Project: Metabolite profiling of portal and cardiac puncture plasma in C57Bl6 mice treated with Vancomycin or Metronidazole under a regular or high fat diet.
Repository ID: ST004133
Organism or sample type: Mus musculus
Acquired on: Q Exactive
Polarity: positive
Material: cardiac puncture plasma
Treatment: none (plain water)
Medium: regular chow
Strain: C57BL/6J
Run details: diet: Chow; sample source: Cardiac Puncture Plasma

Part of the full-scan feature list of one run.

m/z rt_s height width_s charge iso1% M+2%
102.127 436 3.0e6 3 - - -
703.568 438 1.8e7 4 1 43 10
116.106 439 6.4e6 1 - - -
701.552 439 2.8e6 4 1 45 -
74.096 439 1.4e7 3 - - -
79.021 439 5.6e6 3 - - -
74.096 440 1.3e7 4 1 0 -
102.127 440 3.0e6 2 - - -
90.976 441 1.4e7 1 - - -
158.963 441 1.2e7 1 - - -
725.550 441 3.8e6 2 1 42 12
102.127 442 3.2e6 4 - - -
566.884 444 1.5e7 6 - - -
226.950 444 2.7e8 6 1 3 1
362.923 444 4.3e7 6 - - -
430.910 444 4.2e7 6 1 7 -
294.936 444 2.4e7 6 1 4 2
498.898 444 2.3e7 6 1 9 3
634.870 444 1.1e7 6 1 11 -
702.857 444 1.1e7 6 1 13 3
90.976 444 1.2e8 6 - - -
770.843 444 8.0e6 6 1 13 4
158.963 445 7.9e7 5 - - -
74.096 448 1.2e7 2 - - -
90.976 449 5.3e7 3 - - -
74.096 449 1.4e7 1 - - -
102.127 449 3.6e6 2 - - -
79.021 450 4.8e6 1 - - -
162.049 450 3.8e6 1 - - -
74.096 450 1.5e7 2 1 5 -
104.106 450 3.3e6 4 - - -
79.021 451 5.2e6 11 - - -
298.022 451 4.7e6 3 1 8 2
72.080 452 5.7e6 1 1 5 -
162.049 452 1.9e7 4 1 5 1
80.130 452 3.0e6 1 - - -
118.085 452 4.6e7 4 1 6 -
170.099 452 4.5e6 2 1 5 -
72.080 453 6.9e6 1 1 5 -
170.099 453 4.8e6 2 1 5 -
80.130 453 3.9e6 3 1 5 -
126.136 453 2.0e7 4 - - -
104.106 454 9.1e6 1 - - -
102.127 454 4.0e6 2 - - -
74.096 455 1.3e7 3 - - -
104.106 455 1.6e7 1 - - -
590.317 456 3.3e6 4 1 37 8
358.205 456 3.7e7 4 1 16 2
568.335 456 1.3e7 4 1 32 -
380.187 456 2.9e6 4 1 16 2
104.106 457 1.7e7 2 - - -
552.399 457 5.6e6 4 1 31 6
74.096 457 1.3e7 4 1 0 -
90.976 457 3.0e6 2 - - -
546.351 458 5.1e6 4 1 30 -
74.096 459 1.2e7 2 - - -
544.336 459 1.2e7 3 1 30 -
102.127 459 4.1e6 8 - - -
74.096 459 1.2e7 3 - - -
522.352 460 1.2e7 3 1 29 -
274.871 461 6.8e6 5 1 4 -
122.924 462 6.2e7 4 1 1 16
290.845 462 2.5e7 3 1 4 28
206.884 462 2.3e7 4 1 2 21
458.767 462 3.1e6 3 1 7 46
606.291 463 7.4e6 4 1 34 7
646.283 463 4.4e6 4 1 29 16
562.322 464 4.4e7 4 1 28 8
104.106 464 2.9e7 6 1 5 -
79.021 464 5.5e6 8 - - -
524.368 464 8.1e7 4 1 29 5
582.291 465 8.4e6 4 1 31 3
546.352 465 6.6e6 4 1 31 -
195.976 465 5.7e6 3 - - -
544.336 466 2.2e7 4 1 31 -
560.307 466 1.6e7 4 1 29 -
120.065 466 1.6e7 4 1 5 1
148.059 466 3.6e6 4 1 6 -
522.352 467 5.4e7 4 1 30 -
102.127 467 3.0e6 2 - - -
510.352 467 6.1e6 4 1 24 6
558.291 469 1.8e7 4 1 30 -
542.319 469 1.2e7 4 1 28 -
520.337 470 1.5e8 4 1 29 4
534.292 470 2.2e7 6 1 26 8
106.049 470 8.6e6 2 1 3 -
104.106 470 3.3e6 2 - - -
496.337 471 3.2e8 5 1 27 5
518.319 472 1.8e7 5 1 27 -
79.021 472 4.5e6 3 - - -
102.127 473 3.4e6 5 - - -
74.096 473 8.5e6 4 - - -
494.321 474 9.4e6 4 1 27 -
104.106 474 8.8e6 2 - - -
79.021 474 4.9e6 2 - - -
74.096 474 1.0e7 1 - - -
90.054 474 4.6e6 1 - - -
74.096 475 1.0e7 2 - - -
74.096 475 1.1e7 1 - - -
79.021 475 5.1e6 6 - - -
102.127 475 3.7e6 5 1 7 -
482.321 475 2.9e6 4 1 29 4
90.054 476 3.0e7 2 - - -
74.096 476 1.0e7 2 - - -
90.054 477 4.6e7 2 1 3 -
134.018 478 5.4e6 4 - - -
482.357 478 4.6e6 3 1 26 5
90.054 478 4.5e7 2 - - -
468.305 479 3.8e6 3 1 24 5
102.127 480 3.8e6 2 - - -
138.054 481 6.9e6 3 1 7 -
79.021 482 4.8e6 6 - - -
132.065 483 1.4e7 4 1 5 1
74.096 483 1.1e7 5 1 0 -
102.127 483 3.9e6 5 - - -
232.153 483 2.1e7 4 1 12 1
133.060 484 5.8e6 1 - - -
76.039 484 5.6e6 1 - - -
133.060 485 9.8e6 3 1 5 -
76.039 485 7.5e6 2 1 2 1
171.016 485 3.0e6 2 1 5 8
155.042 485 6.7e6 3 1 4 -
130.085 486 7.0e6 3 1 7 -
76.039 486 7.5e6 3 1 2 -
76.075 487 4.4e6 1 - - -
76.075 488 1.6e7 1 1 5 -
151.143 488 6.1e6 1 - - -
74.096 488 1.0e7 9 - - -
79.021 488 4.7e6 1 - - -
102.127 488 3.5e6 3 - - -
151.143 489 2.2e7 3 1 0 -
76.075 490 3.2e7 3 1 0 -
79.021 490 4.9e6 4 - - -
102.127 490 3.6e6 4 - - -
147.075 491 2.5e8 2 - - -
169.057 492 7.5e7 2 1 5 1
185.031 492 4.0e7 5 1 5 7
152.031 492 5.8e6 5 1 6 -
147.075 492 3.0e8 3 1 0 1
130.049 492 1.1e8 3 1 6 1
148.079 492 1.8e7 3 1 10 1
151.047 492 6.6e6 5 1 6 -
117.073 492 5.5e6 1 - - -
84.044 492 4.0e6 3 1 5 -
102.127 494 3.2e6 2 - - -
116.070 494 2.0e8 4 1 0 -
117.073 494 1.0e7 3 1 3 1
70.065 494 6.4e6 3 - - -
79.021 495 4.9e6 1 - - -
104.106 495 1.1e7 1 - - -
360.135 496 5.4e6 3 1 21 4
74.096 496 9.9e6 3 - - -
137.070 497 1.6e7 2 1 7 -
79.021 497 4.7e6 6 - - -
102.127 497 3.5e6 4 - - -
104.106 500 3.9e8 3 1 6 -
104.106 502 2.0e8 1 - - -
102.127 502 3.3e6 6 - - -
218.137 502 1.1e7 3 1 11 -
160.132 504 1.9e8 3 1 8 -
74.096 504 9.7e6 5 - - -
79.021 504 4.6e6 5 - - -
136.047 504 3.6e6 1 - - -
79.021 506 4.7e6 4 - - -
154.058 506 2.2e7 5 1 5 -
170.031 506 5.4e6 4 - - -
133.073 506 5.1e6 2 - - -
416.194 506 3.8e6 5 1 14 -
132.076 507 4.8e8 4 1 4 -
263.144 507 2.1e7 4 1 8 -
285.126 507 1.3e7 5 1 9 1
136.047 507 6.9e6 4 - - -
90.054 507 2.8e6 1 1 3 -
133.073 508 3.2e6 2 - - -
74.096 509 9.6e6 2 - - -
184.984 509 5.1e6 14 1 7 37
79.021 509 4.7e6 4 - - -
360.135 510 4.3e6 5 1 20 5
74.096 511 9.3e6 1 - - -
176.102 511 2.1e7 4 1 6 1
159.075 511 7.6e6 4 1 6 1
198.084 511 3.3e6 4 1 7 1
74.096 512 8.8e6 1 - - -
102.127 512 2.9e6 1 - - -
74.096 513 1.0e7 1 - - -
79.021 513 4.5e6 3 - - -
175.107 513 3.6e6 4 1 9 -
74.096 513 1.0e7 1 - - -
74.096 514 9.7e6 1 - - -
79.021 514 4.0e6 1 - - -
118.085 515 3.8e6 4 1 7 1
305.129 515 1.1e7 3 1 16 4
79.021 515 4.1e6 2 - - -
153.069 515 7.4e6 4 2 17 -
173.582 515 3.4e6 3 2 19 -
79.021 517 4.3e6 1 - - -
79.021 518 4.0e6 1 - - -
151.034 518 1.7e7 1 - - -
74.096 518 9.9e6 4 - - -
74.096 520 1.1e7 4 1 5 -
79.021 520 4.5e6 5 - - -
102.127 520 3.3e6 9 - - -
104.070 520 5.3e6 2 1 5 1
192.061 520 3.8e6 5 1 10 1
110.008 521 1.1e7 5 1 13 15
265.013 521 4.7e6 5 - - -
151.034 521 5.6e7 6 1 11 14
169.045 521 5.4e6 6 1 4 -
128.018 522 9.5e6 6 1 12 16
94.044 522 2.8e6 2 - - -
204.122 524 5.0e8 4 1 9 1
79.021 524 4.2e6 5 1 4 -
74.096 527 9.5e6 1 - - -
166.052 527 5.3e6 6 1 6 4
147.120 529 3.1e6 4 1 3 -
146.117 529 4.0e7 4 1 0 -
102.127 529 3.0e6 8 - - -
74.096 530 1.0e7 6 - - -
79.021 531 4.1e6 6 - - -
167.012 532 1.3e7 3 - - -
163.115 532 3.6e7 1 - - -
125.985 532 1.5e7 4 - - -
167.012 534 1.2e7 6 - - -
163.109 534 2.9e6 5 - - -
162.111 534 8.5e8 5 1 7 1
184.093 535 3.5e6 4 1 8 -
143.996 535 3.5e6 13 - - -
74.096 535 8.8e6 2 - - -
74.096 537 1.0e7 3 - - -
138.054 538 4.6e7 1 - - -
79.021 538 4.0e6 12 1 2 -
102.127 538 3.1e6 3 - - -
74.096 539 1.0e7 3 - - -
138.054 539 6.5e7 1 1 7 -
138.054 540 6.5e7 2 1 0 -
125.985 540 9.6e6 4 - - -
167.012 540 9.1e6 4 - - -
102.127 540 3.0e6 5 - - -
74.096 541 9.6e6 1 - - -
143.081 542 1.1e7 3 1 5 -
125.985 544 7.3e6 3 - - -
257.145 545 3.3e7 4 1 11 1
118.085 545 5.8e8 5 1 0 1
119.089 545 3.7e7 5 1 8 -
235.163 545 8.7e6 3 - - -
140.067 545 8.2e6 6 1 5 -
125.985 547 5.8e6 4 - - -
79.021 547 4.1e6 1 1 4 -
79.021 548 3.8e6 4 - - -
74.096 548 8.8e6 2 - - -
102.127 549 2.8e6 3 - - -
167.012 550 4.6e6 4 - - -
74.096 550 9.4e6 2 - - -
161.139 552 4.0e6 4 1 7 -
74.096 552 9.5e6 2 1 0 -
167.012 552 3.9e6 3 - - -
125.985 554 3.5e6 6 - - -
175.118 554 4.2e6 1 - - -
138.054 555 4.3e6 4 1 7 -
140.105 556 1.0e7 3 - - -
312.164 556 4.3e6 3 1 13 1
292.195 556 2.8e6 5 1 11 1
112.086 556 4.4e6 3 1 5 -
175.118 558 1.0e8 3 1 6 -
144.101 558 2.0e7 2 - - -
349.228 558 3.8e6 3 1 11 2
79.021 559 3.7e6 5 - - -
144.101 559 2.4e7 1 1 0 1
74.096 559 9.6e6 1 - - -
125.985 559 3.0e6 4 - - -
318.211 559 5.1e6 4 1 13 1
102.127 559 2.9e6 2 - - -
74.096 560 9.3e6 1 - - -
74.096 561 8.8e6 2 - - -
158.117 561 3.3e6 5 1 8 -
156.076 561 1.0e7 2 - - -
74.096 564 1.0e7 3 1 0 -
148.042 564 3.2e6 4 1 6 -
102.127 564 2.8e6 2 - - -
156.076 565 2.9e7 5 1 7 -
79.021 565 3.8e6 6 - - -
178.058 565 2.8e6 4 1 7 -
133.096 565 9.5e6 4 1 0 -
116.070 565 4.3e6 4 1 4 -
74.096 568 9.5e6 2 1 0 -
189.133 570 6.7e6 4 1 7 -
133.096 570 6.5e6 3 - - -
147.112 572 2.0e8 4 1 0 -
130.085 572 4.6e7 4 1 6 -
148.115 572 1.3e7 4 1 2 1
169.094 573 9.8e6 4 1 6 -
74.096 573 8.5e6 2 - - -
84.080 573 2.8e6 4 1 5 -
229.153 573 1.4e7 5 1 11 1
74.096 574 8.5e6 1 - - -
74.096 577 8.8e6 3 - - -
79.021 577 3.3e6 3 - - -
126.102 579 2.7e7 3 1 7 -
74.096 579 8.9e6 1 - - -
265.110 582 1.1e7 5 1 13 4
79.021 583 2.9e6 2 - - -
74.096 583 9.3e6 3 - - -
79.021 584 3.5e6 6 - - -
74.096 586 9.3e6 2 - - -
161.127 587 2.8e6 1 - - -
79.021 588 3.5e6 11 - - -
161.127 589 7.9e6 2 1 8 -
74.096 591 9.1e6 3 1 0 -
203.149 591 1.7e7 5 1 8 -
74.096 593 8.8e6 3 - - -
188.175 593 1.0e7 4 1 10 -
74.096 593 9.4e6 1 - - -
79.021 598 3.0e6 2 - - -
74.096 598 8.7e6 1 - - -
74.096 598 9.0e6 3 - - -
79.021 598 3.2e6 6 - - -
79.021 603 2.8e6 1 - - -
74.096 605 9.1e6 2 - - -
79.021 605 3.3e6 3 - - -
79.021 606 2.9e6 2 - - -
170.091 608 4.2e6 5 - - -
74.096 611 9.2e6 5 1 5 -
170.091 611 3.2e6 2 - - -
79.021 613 3.2e6 4 - - -
74.096 615 9.2e6 2 - - -
79.021 615 3.2e6 2 - - -
79.021 617 3.3e6 2 - - -
74.096 619 9.5e6 3 1 0 -
74.096 621 9.0e6 5 - - -
229.153 621 7.1e6 5 1 11 1
79.021 621 3.1e6 3 - - -
175.143 623 4.4e6 5 1 8 -
74.096 625 9.5e6 3 1 5 -
74.096 626 8.5e6 1 - - -
79.021 627 3.0e6 2 - - -
74.096 629 9.2e6 2 - - -
74.096 633 8.6e6 3 - - -
74.096 634 9.2e6 1 - - -
74.096 634 8.2e6 1 1 6 -
258.108 637 1.2e7 5 1 8 1
74.096 638 8.7e6 1 - - -
241.128 638 3.9e6 4 1 10 -
79.021 638 2.9e6 1 - - -
79.021 639 3.1e6 4 - - -
79.021 642 3.1e6 4 - - -
74.096 644 8.9e6 2 - - -
74.096 645 8.6e6 4 - - -
79.021 648 3.0e6 4 - - -
74.096 649 8.8e6 1 - - -
74.096 650 8.4e6 2 - - -
74.096 651 8.7e6 3 - - -
74.096 655 9.1e6 5 - - -
79.021 656 3.1e6 11 - - -
74.096 659 8.8e6 3 - - -
79.021 661 2.9e6 5 - - -
74.096 664 8.3e6 1 1 0 -
74.096 665 8.4e6 1 - - -
79.021 666 2.8e6 8 - - -
74.096 667 8.4e6 1 - - -
74.096 675 9.1e6 6 1 5 -
74.096 679 8.6e6 3 - - -
74.096 680 8.6e6 4 - - -
79.021 681 2.9e6 4 - - -
189.159 681 2.6e7 5 1 10 -
74.096 683 8.5e6 1 1 5 -
74.096 685 8.6e6 2 - - -
79.021 685 2.9e6 7 - - -
74.096 687 8.8e6 5 1 0 -
74.096 690 8.8e6 3 - - -
79.021 693 2.8e6 2 - - -
79.021 697 2.8e6 2 - - -
74.096 699 9.0e6 8 1 0 -
79.021 704 2.8e6 2 - - -
74.096 708 8.8e6 6 - - -
74.096 709 8.8e6 2 - - -
74.096 713 8.4e6 2 - - -
74.096 714 8.5e6 2 1 5 -
74.096 718 8.6e6 5 - - -
79.021 719 2.8e6 8 - - -
74.096 722 8.3e6 1 - - -
74.096 724 8.6e6 3 - - -
74.096 728 8.5e6 2 - - -
74.096 732 8.2e6 4 - - -
74.096 734 8.9e6 4 - - -
74.096 737 8.6e6 2 - - -
74.096 739 8.2e6 1 1 5 -
74.096 743 8.5e6 5 - - -
74.096 745 8.5e6 4 - - -
74.096 748 8.5e6 2 - - -
74.096 751 8.2e6 2 - - -
74.096 756 7.4e6 1 - - -
74.096 757 8.2e6 2 - - -
74.096 760 8.2e6 2 - - -
74.096 760 8.5e6 2 - - -
74.096 761 7.4e6 1 1 6 -
74.096 763 8.5e6 2 - - -
74.096 764 7.8e6 1 - - -
74.096 765 8.7e6 2 1 0 -
74.096 772 8.2e6 3 - - -
74.096 773 8.2e6 1 - - -
